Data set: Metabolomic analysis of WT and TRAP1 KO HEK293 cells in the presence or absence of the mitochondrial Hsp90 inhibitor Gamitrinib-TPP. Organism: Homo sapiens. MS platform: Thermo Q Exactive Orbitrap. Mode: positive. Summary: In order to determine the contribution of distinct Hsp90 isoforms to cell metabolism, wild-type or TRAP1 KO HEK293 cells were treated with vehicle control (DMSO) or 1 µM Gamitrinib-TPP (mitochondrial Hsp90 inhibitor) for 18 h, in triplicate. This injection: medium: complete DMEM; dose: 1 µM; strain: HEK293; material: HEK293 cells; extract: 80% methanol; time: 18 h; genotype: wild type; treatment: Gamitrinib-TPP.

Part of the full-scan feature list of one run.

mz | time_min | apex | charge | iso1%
249.016 | 8.78 | 2.6e4 | - | -
296.041 | 8.78 | 1.7e4 | - | -
454.068 | 8.78 | 1.6e4 | - | -
291.026 | 8.80 | 5.8e4 | - | -
385.047 | 8.80 | 5.2e4 | - | -
294.043 | 8.80 | 4.8e4 | - | -
409.020 | 8.80 | 1.5e4 | - | -
256.017 | 8.83 | 1.0e5 | - | -
334.093 | 8.83 | 9.1e4 | - | -
316.025 | 8.83 | 7.5e4 | 1 | 21
195.996 | 8.83 | 7.4e4 | - | -
275.049 | 8.83 | 6.7e4 | - | -
214.006 | 8.83 | 5.7e4 | - | -
211.970 | 8.83 | 3.2e4 | - | -
332.002 | 8.83 | 3.1e4 | - | -
324.103 | 8.83 | 2.5e4 | - | -
467.050 | 8.83 | 1.9e4 | - | -
312.111 | 8.85 | 1.9e5 | 1 | 13
231.972 | 8.85 | 3.5e4 | - | -
356.075 | 8.85 | 3.3e4 | - | -
398.028 | 8.85 | 2.6e4 | - | -
256.004 | 8.85 | 1.4e4 | - | -
271.991 | 8.87 | 2.0e4 | - | -
343.049 | 8.87 | 1.6e4 | - | -
321.054 | 8.89 | 1.5e4 | - | -
304.899 | 8.91 | 1.5e4 | - | -
229.155 | 8.94 | 8.0e4 | - | -
187.144 | 8.94 | 2.4e4 | - | -
189.970 | 8.94 | 1.8e4 | - | -
146.019 | 8.96 | 2.5e5 | 1 | 4
205.097 | 8.96 | 8.2e4 | - | -
120.081 | 8.96 | 3.9e4 | - | -
208.082 | 8.96 | 2.3e4 | - | -
160.108 | 8.96 | 2.2e4 | - | -
246.181 | 8.96 | 2.1e4 | - | -
237.979 | 8.96 | 2.0e4 | - | -
226.085 | 8.96 | 1.6e4 | - | -
145.097 | 8.96 | 1.6e4 | - | -
244.191 | 8.96 | 1.5e4 | - | -
189.087 | 8.98 | 2.0e5 | 1 | 8
211.069 | 8.98 | 2.0e5 | 1 | 11
186.995 | 8.98 | 1.1e5 | - | -
248.005 | 8.98 | 4.0e4 | - | -
364.016 | 8.98 | 2.7e4 | - | -
172.060 | 8.98 | 2.5e4 | - | -
411.010 | 8.98 | 2.0e4 | - | -
367.046 | 8.98 | 2.0e4 | - | -
352.968 | 8.98 | 1.5e4 | - | -
98.071 | 8.98 | 1.5e4 | - | -
262.982 | 9.00 | 1.2e5 | - | -
182.048 | 9.00 | 1.0e5 | - | -
344.984 | 9.00 | 4.4e4 | - | -
249.001 | 9.00 | 4.0e4 | - | -
196.097 | 9.00 | 2.1e4 | - | -
281.029 | 9.00 | 1.7e4 | - | -
231.143 | 9.00 | 1.6e4 | - | -
404.993 | 9.00 | 1.6e4 | - | -
252.033 | 9.02 | 1.0e5 | - | -
285.043 | 9.02 | 5.2e4 | - | -
189.123 | 9.02 | 4.2e4 | - | -
304.008 | 9.02 | 3.3e4 | - | -
323.040 | 9.02 | 2.3e4 | - | -
164.143 | 9.02 | 2.1e4 | - | -
162.100 | 9.02 | 2.0e4 | - | -
239.019 | 9.02 | 1.9e4 | - | -
350.013 | 9.02 | 1.8e4 | - | -
227.043 | 9.02 | 1.6e4 | - | -
226.012 | 9.02 | 1.6e4 | - | -
307.062 | 9.02 | 1.6e4 | - | -
202.056 | 9.04 | 5.9e4 | - | -
233.051 | 9.04 | 5.7e4 | - | -
182.071 | 9.04 | 3.9e4 | - | -
279.039 | 9.04 | 3.7e4 | - | -
268.011 | 9.04 | 3.6e4 | - | -
274.015 | 9.04 | 3.6e4 | - | -
230.051 | 9.04 | 3.4e4 | - | -
288.030 | 9.04 | 3.2e4 | - | -
220.971 | 9.04 | 2.4e4 | - | -
201.072 | 9.04 | 2.1e4 | - | -
416.039 | 9.04 | 1.7e4 | - | -
143.118 | 9.04 | 1.7e4 | - | -
129.139 | 9.06 | 5.8e4 | - | -
274.027 | 9.06 | 4.4e4 | - | -
179.994 | 9.06 | 3.5e4 | - | -
223.009 | 9.06 | 3.1e4 | - | -
164.128 | 9.06 | 2.3e4 | - | -
334.036 | 9.06 | 2.1e4 | - | -
304.088 | 9.06 | 2.1e4 | - | -
297.989 | 9.06 | 2.0e4 | - | -
165.044 | 9.06 | 1.8e4 | - | -
199.039 | 9.08 | 1.7e5 | - | -
224.088 | 9.08 | 1.1e5 | - | -
263.061 | 9.08 | 1.0e5 | 1 | 16
207.998 | 9.08 | 8.4e4 | - | -
232.017 | 9.08 | 4.7e4 | - | -
218.034 | 9.08 | 4.0e4 | - | -
249.983 | 9.08 | 2.8e4 | - | -
310.176 | 9.08 | 2.2e4 | - | -
309.037 | 9.08 | 2.0e4 | - | -
239.149 | 9.08 | 2.0e4 | - | -
184.108 | 9.08 | 2.0e4 | - | -
350.093 | 9.08 | 1.9e4 | - | -
230.231 | 9.08 | 1.7e4 | - | -
354.285 | 9.08 | 1.6e4 | - | -
116.143 | 9.08 | 1.5e4 | - | -
140.002 | 9.10 | 1.7e5 | - | -
124.024 | 9.10 | 1.4e5 | 1 | 15
163.110 | 9.10 | 1.1e5 | - | -
302.121 | 9.10 | 8.2e4 | - | -
373.086 | 9.10 | 4.7e4 | - | -
361.059 | 9.10 | 3.7e4 | - | -
367.081 | 9.10 | 3.7e4 | - | -
240.065 | 9.10 | 3.5e4 | - | -
450.060 | 9.10 | 3.5e4 | - | -
142.035 | 9.10 | 3.2e4 | - | -
259.190 | 9.10 | 3.1e4 | - | -
277.002 | 9.10 | 3.1e4 | - | -
339.065 | 9.10 | 2.4e4 | - | -
263.031 | 9.10 | 2.1e4 | - | -
351.104 | 9.10 | 2.0e4 | - | -
228.232 | 9.10 | 2.0e4 | - | -
171.138 | 9.10 | 1.6e4 | - | -
272.150 | 9.10 | 1.6e4 | - | -
184.094 | 9.13 | 1.9e5 | - | -
184.045 | 9.13 | 1.0e5 | - | -
182.073 | 9.13 | 8.7e4 | - | -
395.080 | 9.13 | 7.0e4 | - | -
280.049 | 9.13 | 5.9e4 | - | -
234.097 | 9.13 | 4.9e4 | - | -
320.065 | 9.13 | 3.9e4 | - | -
203.053 | 9.13 | 3.6e4 | - | -
389.063 | 9.13 | 3.5e4 | - | -
227.064 | 9.13 | 3.4e4 | - | -
184.088 | 9.13 | 2.4e4 | - | -
218.139 | 9.13 | 2.0e4 | - | -
355.042 | 9.13 | 1.7e4 | - | -
249.046 | 9.13 | 1.6e4 | - | -
200.023 | 9.15 | 1.5e5 | - | -
227.070 | 9.15 | 7.7e4 | - | -
286.053 | 9.15 | 7.4e4 | - | -
250.051 | 9.15 | 7.1e4 | - | -
79.990 | 9.15 | 4.9e4 | - | -
489.110 | 9.15 | 4.2e4 | - | -
367.150 | 9.15 | 3.8e4 | - | -
384.114 | 9.15 | 3.3e4 | - | -
466.117 | 9.15 | 2.6e4 | - | -
401.102 | 9.15 | 2.6e4 | - | -
165.047 | 9.15 | 2.5e4 | - | -
280.090 | 9.15 | 2.4e4 | - | -
268.060 | 9.15 | 2.4e4 | - | -
168.099 | 9.15 | 2.3e4 | - | -
205.082 | 9.15 | 2.3e4 | - | -
302.081 | 9.15 | 2.2e4 | - | -
455.089 | 9.15 | 1.8e4 | - | -
150.055 | 9.15 | 1.8e4 | - | -
169.097 | 9.15 | 1.7e4 | - | -
148.060 | 9.15 | 1.6e4 | - | -
162.120 | 9.17 | 2.0e5 | - | -
223.108 | 9.17 | 1.0e5 | - | -
368.057 | 9.17 | 1.0e5 | 1 | 25
343.058 | 9.17 | 6.6e4 | - | -
119.049 | 9.17 | 4.7e4 | - | -
258.108 | 9.17 | 4.7e4 | - | -
321.076 | 9.17 | 4.3e4 | - | -
264.072 | 9.17 | 3.7e4 | - | -
261.144 | 9.17 | 3.0e4 | - | -
324.093 | 9.17 | 2.5e4 | - | -
84.057 | 9.17 | 2.2e4 | - | -
168.065 | 9.17 | 2.0e4 | - | -
118.065 | 9.17 | 1.9e4 | - | -
107.049 | 9.17 | 1.8e4 | - | -
482.094 | 9.17 | 1.8e4 | - | -
444.042 | 9.17 | 1.6e4 | - | -
147.044 | 9.19 | 2.1e5 | 1 | 10
123.044 | 9.19 | 2.1e5 | 1 | 11
327.080 | 9.19 | 1.4e5 | 1 | 20
308.048 | 9.19 | 1.3e5 | - | -
198.209 | 9.19 | 5.5e4 | - | -
183.078 | 9.19 | 5.0e4 | - | -
384.033 | 9.19 | 4.9e4 | - | -
267.072 | 9.19 | 4.6e4 | - | -
164.070 | 9.19 | 3.8e4 | - | -
311.022 | 9.19 | 3.8e4 | - | -
445.145 | 9.19 | 3.5e4 | - | -
228.098 | 9.19 | 3.1e4 | - | -
180.978 | 9.19 | 3.1e4 | - | -
407.106 | 9.19 | 2.9e4 | - | -
327.008 | 9.19 | 2.4e4 | - | -
131.118 | 9.19 | 2.2e4 | - | -
159.065 | 9.19 | 2.1e4 | - | -
89.107 | 9.19 | 1.7e4 | - | -
301.020 | 9.19 | 1.7e4 | - | -
107.070 | 9.19 | 1.6e4 | - | -
102.066 | 9.19 | 1.5e4 | - | -
305.098 | 9.21 | 1.7e5 | 1 | 23
242.019 | 9.21 | 9.7e4 | - | -
429.101 | 9.21 | 9.2e4 | 1 | 21
423.084 | 9.21 | 3.5e4 | - | -
332.009 | 9.21 | 3.4e4 | - | -
137.060 | 9.21 | 2.9e4 | - | -
